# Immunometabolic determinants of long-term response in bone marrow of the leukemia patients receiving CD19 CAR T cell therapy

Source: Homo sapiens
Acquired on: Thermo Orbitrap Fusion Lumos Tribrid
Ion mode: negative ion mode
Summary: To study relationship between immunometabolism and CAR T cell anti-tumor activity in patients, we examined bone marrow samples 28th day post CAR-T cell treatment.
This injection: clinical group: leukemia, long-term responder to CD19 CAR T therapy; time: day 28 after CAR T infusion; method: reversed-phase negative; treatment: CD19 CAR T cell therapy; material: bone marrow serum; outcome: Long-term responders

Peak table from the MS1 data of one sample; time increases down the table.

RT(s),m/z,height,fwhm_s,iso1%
670,571.0026,3.5e5,6,-
670,378.9834,3.3e5,10,-
670,589.4479,1.1e6,25,-
670,381.3374,7.8e5,3,-
670,433.3327,7.5e5,10,-
670,609.4742,5.9e5,15,-
670,792.5323,4.3e5,9,-
670,551.0155,4.2e5,9,-
670,397.3325,4.2e5,4,-
670,466.3621,3.8e5,7,-
670,506.9901,3.1e5,5,-
671,597.0558,4.0e5,4,-
672,327.0253,3.4e5,5,-
672,228.9940,3.4e5,6,-
673,533.0426,8.8e5,64,-
673,325.0097,7.7e5,59,-
673,256.9853,6.1e5,131,-
673,499.0405,5.4e5,127,-
673,425.3643,4.8e5,2,-
673,433.0300,4.5e5,93,-
673,531.0469,3.5e5,6,-
673,560.9991,3.3e5,9,-
673,407.0334,3.1e5,3,-
673,214.9937,8.0e5,54,-
673,254.9866,6.8e5,147,-
673,242.9876,4.5e5,17,-
673,258.9814,4.3e5,46,-
673,306.9824,3.8e5,8,-
673,185.0030,3.7e5,6,-
674,559.3982,1.1e6,3,-
674,128.9967,4.0e5,17,-
674,573.0377,3.9e5,15,-
674,492.9934,3.6e5,7,-
675,489.3571,1.0e6,6,-
675,289.0101,6.6e5,57,-
675,265.0102,5.2e5,56,-
675,245.0036,4.8e5,44,-
675,675.0467,3.8e5,3,-
675,521.4213,3.7e5,5,-
675,427.0400,3.3e5,4,-
676,321.0167,7.9e5,56,-
676,252.9907,6.4e5,112,-
676,266.9869,5.9e5,86,-
676,197.0031,5.3e5,88,-
676,455.0343,4.1e5,4,-
676,463.3434,3.9e5,3,-
676,224.9981,3.8e5,8,-
676,390.9837,3.1e5,3,-
676,286.9935,9.2e5,64,-
676,481.0302,9.0e5,54,-
676,429.0178,8.7e5,134,-
676,262.9944,8.7e5,32,-
676,387.0072,8.3e5,137,-
676,314.9883,7.6e5,112,-
676,186.9988,5.9e5,112,-
676,188.9979,5.8e5,43,-
676,293.0035,5.7e5,77,-
676,282.9812,5.4e5,87,-
676,164.9968,5.1e5,14,-
676,236.9961,4.8e5,18,-
676,210.9997,4.8e5,18,-
676,317.0231,4.5e5,12,-
676,294.9826,4.2e5,13,-
676,261.0157,3.6e5,7,-
676,344.9794,3.5e5,10,-
677,365.0232,8.0e5,42,-
677,310.9946,5.8e5,136,-
677,651.0272,4.0e5,20,-
677,328.9856,3.8e5,10,-
677,235.0000,5.8e5,41,-
677,449.0435,4.1e5,23,-
678,345.0157,7.7e5,100,-
678,459.0276,7.5e5,88,-
678,246.9815,5.7e5,35,-
678,212.9978,4.9e5,58,-
678,435.3487,4.4e5,4,-
678,467.0145,1.1e6,132,-
678,538.9965,4.0e5,10,-
678,550.9958,3.9e5,4,-
678,426.9839,3.4e5,8,-
679,132.9907,3.4e5,6,-
680,131.0350,5.0e5,40,-
680,579.0088,4.6e5,4,-
680,547.0024,4.2e5,21,-
680,497.0611,4.0e5,5,-
681,439.3433,6.3e5,3,-
681,228.9938,4.1e5,5,-
681,248.9023,1.2e6,15,-
681,451.0394,1.2e6,60,-
681,445.0117,1.2e6,137,-
681,331.0007,1.1e6,127,-
681,411.0085,1.1e6,132,-
681,385.0105,1.1e6,85,-
681,281.0027,9.1e5,56,-
681,337.0293,9.0e5,69,-
681,565.0491,7.9e5,58,-
681,543.0467,7.4e5,96,-
681,509.0439,6.8e5,28,-
681,411.0271,5.8e5,51,-
681,661.0310,5.6e5,47,-
681,319.0192,5.3e5,16,-
681,563.0340,5.0e5,60,-
681,191.0135,4.8e5,20,-
681,221.0040,4.6e5,12,-
681,307.0189,4.4e5,17,-
681,330.9825,4.4e5,11,-
681,516.9934,4.0e5,8,-
682,477.0179,1.0e6,129,-
682,443.0152,1.0e6,132,-
682,565.4474,1.0e6,9,-
682,445.0313,9.7e5,28,-
682,346.9946,9.2e5,141,-
682,305.0231,9.0e5,55,-
682,409.0119,8.4e5,33,-
682,429.0369,8.0e5,47,-
682,441.0185,7.5e5,37,-
682,142.9290,7.4e5,13,-
682,561.4140,7.3e5,2,-
682,515.0517,7.2e5,51,-
682,473.0250,7.2e5,31,-
682,457.0310,7.0e5,51,-
682,541.0310,7.0e5,54,-
682,489.3575,6.6e5,5,-
682,575.0536,5.8e5,41,-
682,613.4454,5.6e5,9,-
682,194.9882,5.2e5,34,-
682,423.0274,5.0e5,32,-
682,459.0472,4.6e5,14,-
682,525.0559,4.3e5,34,-
683,479.0152,9.7e5,42,-
683,229.1081,6.2e5,8,-
683,537.0384,5.5e5,15,-
683,187.0612,5.4e5,6,-
683,591.0281,4.9e5,14,-
683,433.0485,6.0e5,68,-
683,255.0260,5.6e5,55,-
684,336.9920,1.1e6,137,-
684,435.0274,1.1e6,114,-
684,395.0137,1.0e6,136,-
684,343.0004,9.5e5,112,-
684,489.0375,7.0e5,28,-
684,232.9844,6.4e5,112,-
684,639.0290,6.1e5,13,-
684,417.0366,5.5e5,58,-
684,625.0502,5.3e5,25,-
684,548.9996,4.9e5,13,-
684,525.0374,4.5e5,26,-
684,613.0127,4.5e5,16,-
684,545.0437,4.2e5,76,-
684,200.9979,4.2e5,17,-
684,659.0362,4.1e5,5,-
684,285.0164,3.9e5,19,-
684,324.9917,1.1e6,132,-
684,483.0455,9.4e5,78,-
684,333.0171,8.4e5,52,-
684,223.0198,6.7e5,55,-
684,154.9926,5.7e5,131,-
684,591.0097,4.8e5,7,-
684,589.0124,4.7e5,3,-
684,116.9957,4.7e5,38,-
684,253.0103,4.4e5,19,-
685,475.0216,1.2e6,28,-
685,435.0081,1.2e6,130,-
685,403.0207,1.1e6,113,-
685,334.9949,1.1e6,134,-
685,427.0209,9.3e5,51,-
685,449.0239,9.2e5,90,-
685,573.0195,7.7e5,28,-
685,480.3098,6.7e5,15,-
685,299.0139,6.5e5,33,-
685,278.9876,6.2e5,130,-
685,463.0398,5.7e5,59,-
685,521.0439,5.0e5,27,-
685,581.0061,4.8e5,12,-
685,541.0508,4.8e5,21,-
685,192.9894,4.7e5,23,-
685,557.0061,4.6e5,17,-
685,443.0338,4.5e5,41,-
685,479.0339,1.2e6,58,-
685,349.0110,1.1e6,51,-
685,511.0402,1.1e6,56,-
685,459.0093,9.9e5,111,-
685,413.0245,9.7e5,45,-
685,136.8917,9.5e5,6,-
685,527.0347,9.2e5,37,-
685,523.0223,8.6e5,32,-
685,425.0246,8.3e5,45,-
685,507.0280,8.3e5,90,-
685,423.3484,8.2e5,6,-
685,467.0340,7.7e5,125,-
685,539.0347,6.8e5,45,-
685,609.4741,6.6e5,14,-
685,587.0361,6.1e5,30,-
685,445.3327,5.6e5,2,-
685,453.3954,4.7e5,3,-
685,595.4896,4.0e5,2,-
686,646.4278,1.1e6,2,-
686,461.0248,7.9e5,37,-
686,273.0978,7.6e5,8,-
686,231.9317,7.5e5,8,-
686,477.0375,7.3e5,36,-
686,521.4208,7.0e5,13,-
686,259.0822,6.8e5,8,-
686,273.1343,6.5e5,9,-
686,498.2897,6.5e5,23,-
686,505.0319,6.4e5,41,-
686,363.0268,6.4e5,28,-
686,329.1607,6.3e5,6,-
686,231.0874,6.1e5,8,-
686,325.1845,6.0e5,2,-
686,243.0874,5.6e5,7,-
686,331.0207,5.4e5,51,-
686,571.0412,5.2e5,52,-
686,409.0301,5.0e5,65,-
686,257.1030,4.9e5,3,-
686,581.0447,4.4e5,7,-
686,575.0353,4.2e5,7,-
686,455.0347,4.2e5,5,-
687,400.1480,1.0e6,3,-
687,495.0282,1.0e6,61,-
687,491.0158,8.8e5,50,-
687,287.1136,8.0e5,8,-
687,559.0413,8.0e5,19,-
687,113.9262,7.9e5,15,-
687,128.9285,7.1e5,9,-
687,130.9290,6.0e5,12,-
687,102.9320,6.0e5,12,-
687,391.0205,5.5e5,30,-
687,561.4141,5.1e5,3,-
687,591.0484,5.1e5,19,-
687,375.0264,4.6e5,40,-
687,441.0368,4.4e5,46,-
687,545.4213,4.2e5,14,-
687,494.9903,3.8e5,9,-
687,417.0174,1.1e6,81,-
687,555.0290,7.0e5,22,-
687,605.0267,6.6e5,19,-
687,427.0405,5.4e5,11,-
687,395.0333,4.8e5,51,-
687,571.0223,4.8e5,26,-
687,421.0298,4.4e5,27,-
688,319.0009,1.2e6,99,-
688,273.0165,1.2e6,100,-
688,317.0042,1.1e6,55,-
688,393.0173,8.5e5,54,-
688,427.0026,8.4e5,130,-
688,451.0210,7.5e5,129,-
688,290.9878,6.6e5,128,-
688,465.0549,5.1e5,55,-
688,553.0320,5.0e5,4,-
688,206.9884,4.9e5,92,-
688,263.0120,4.8e5,62,-
688,659.0364,4.7e5,9,-
688,116.9957,4.6e5,11,-
688,621.0386,4.4e5,19,-
688,378.9833,4.3e5,10,-
688,531.0471,3.9e5,12,-
688,157.0506,3.8e5,6,-
688,229.0094,5.2e5,106,-
688,159.0074,4.9e5,75,-
688,319.0193,4.6e5,9,-
688,164.9968,4.2e5,12,-
689,127.0012,6.2e5,125,-
689,152.9969,7.7e5,135,-
689,246.9816,4.8e5,94,-
689,205.0093,4.4e5,83,-
689,551.0157,4.4e5,10,-
690,188.9979,5.2e5,11,-
690,231.0056,4.8e5,126,-
690,191.0136,4.7e5,60,-
690,294.9825,4.1e5,79,-
690,221.0040,3.9e5,8,-
690,510.2532,3.8e5,8,-
690,185.0031,3.4e5,4,-
691,571.4369,9.2e5,13,-
691,128.9968,4.2e5,9,-
691,253.0104,3.6e5,8,-
691,501.0362,1.2e6,124,-
691,403.0017,1.2e6,128,-
691,307.0006,1.1e6,103,-
691,209.0041,1.0e6,126,-
691,365.0045,9.6e5,134,-
691,344.9977,8.8e5,132,-
691,302.9880,8.6e5,140,-
691,301.0104,7.7e5,75,-
691,313.0098,7.3e5,102,-
691,335.0137,7.3e5,58,-
691,202.9936,6.9e5,113,-
691,210.9997,6.0e5,10,-
691,465.3588,4.9e5,4,-
691,591.0283,4.8e5,7,-
691,548.9999,4.4e5,8,-
691,443.0337,4.2e5,19,-
691,495.0459,4.0e5,5,-
691,356.9791,3.5e5,5,-
691,475.0407,3.3e5,5,-
691,515.0336,3.2e5,4,-
692,286.9761,5.8e5,16,-
692,258.9814,4.2e5,70,-
693,455.0341,3.3e5,8,-
694,591.0485,3.5e5,9,-
695,283.1087,7.8e5,2,-
695,551.0156,4.4e5,49,-
695,322.9772,4.0e5,26,-
695,180.9897,3.4e5,5,-
695,581.2411,3.0e5,2,-
697,134.8946,1.2e6,4,-
697,561.4144,4.9e5,4,-
697,142.9290,3.5e5,54,-
697,575.0536,3.1e5,15,-
697,216.9896,3.0e5,4,-
697,641.0457,3.0e5,5,-
698,567.4632,1.2e6,13,39
698,453.3954,9.1e5,4,-
698,475.3791,6.3e5,4,-
698,259.0822,3.4e5,2,-
698,613.4455,6.9e5,5,-
698,157.0507,5.4e5,6,-
698,467.3745,4.6e5,2,-
698,273.1342,4.3e5,4,-
698,597.4500,4.3e5,4,-
698,437.1620,4.1e5,13,-
698,273.0979,3.6e5,2,-
698,159.0663,3.3e5,7,-
698,450.3675,2.8e5,2,-
698,102.9320,2.7e5,2,-
699,427.2163,9.3e5,19,-
699,501.3951,9.6e5,5,-
699,435.3484,4.9e5,5,-
699,495.4054,4.1e5,5,-
699,625.0500,3.5e5,8,-
699,557.4576,3.0e5,2,-
700,569.4783,7.5e5,5,-
700,573.0379,2.7e5,3,-
701,188.9979,4.7e5,78,-
701,651.0275,3.4e5,9,-
701,525.0557,2.9e5,7,-
701,603.0094,2.9e5,5,-
702,491.3745,1.2e6,3,-
702,571.0223,3.6e5,7,-
702,531.0469,3.2e5,9,-
702,427.0405,3.2e5,4,-
702,647.0155,3.2e5,7,-
702,158.9875,2.9e5,16,-
702,424.0113,2.7e5,9,-
702,395.0328,2.6e5,12,-
702,185.0031,2.5e5,3,-
702,575.0353,2.5e5,4,-
702,441.0365,2.7e5,9,-
703,178.2961,5.0e5,9,-
704,180.9894,2.7e5,5,-
705,441.3952,9.0e5,3,-
705,589.0130,2.8e5,3,-
705,541.0508,2.5e5,7,-
705,224.9973,2.4e5,6,-
705,277.0099,2.4e5,6,-
706,545.4214,3.8e5,3,-
706,641.0456,2.9e5,6,-
706,280.9843,7.7e5,72,-
706,344.9794,6.3e5,26,-
706,162.9988,2.4e5,4,-
706,569.0054,2.3e5,5,-
707,231.9317,2.7e5,7,-
707,605.0056,2.6e5,9,-
708,319.0191,3.3e5,39,-
708,390.9837,3.2e5,13,-
708,228.9939,3.0e5,5,-
708,320.9793,2.9e5,9,-
708,253.0103,2.9e5,33,-
708,621.0384,2.8e5,3,-
708,537.0385,2.7e5,6,-
708,334.9770,2.7e5,5,-
709,595.4350,4.0e5,22,-
709,515.4106,3.3e5,3,-
709,553.0320,2.2e5,3,-
710,539.4320,5.9e5,5,-
710,503.0343,2.4e5,6,-
711,224.9970,3.0e5,5,-
711,571.0414,3.5e5,10,-
711,591.0284,3.2e5,15,-
711,266.8886,2.5e5,5,-
712,318.9825,7.5e5,110,-
712,441.0366,3.1e5,11,-
713,304.9850,5.5e5,116,-
713,128.9968,4.0e5,59,-
713,443.0335,3.5e5,32,-
713,517.3881,3.2e5,2,-
713,277.0099,2.9e5,7,-
714,292.9851,6.0e5,134,-
714,575.0355,2.8e5,11,-
715,569.4786,5.6e5,8,-
715,659.0360,3.7e5,8,-
715,540.9932,3.5e5,7,-
715,621.0387,3.4e5,7,-
715,623.0169,3.2e5,10,-
715,531.0467,2.9e5,20,-
715,376.9857,9.9e5,110,-
715,691.0428,4.9e5,8,-
715,547.4370,4.4e5,17,-
715,263.0122,4.0e5,39,-
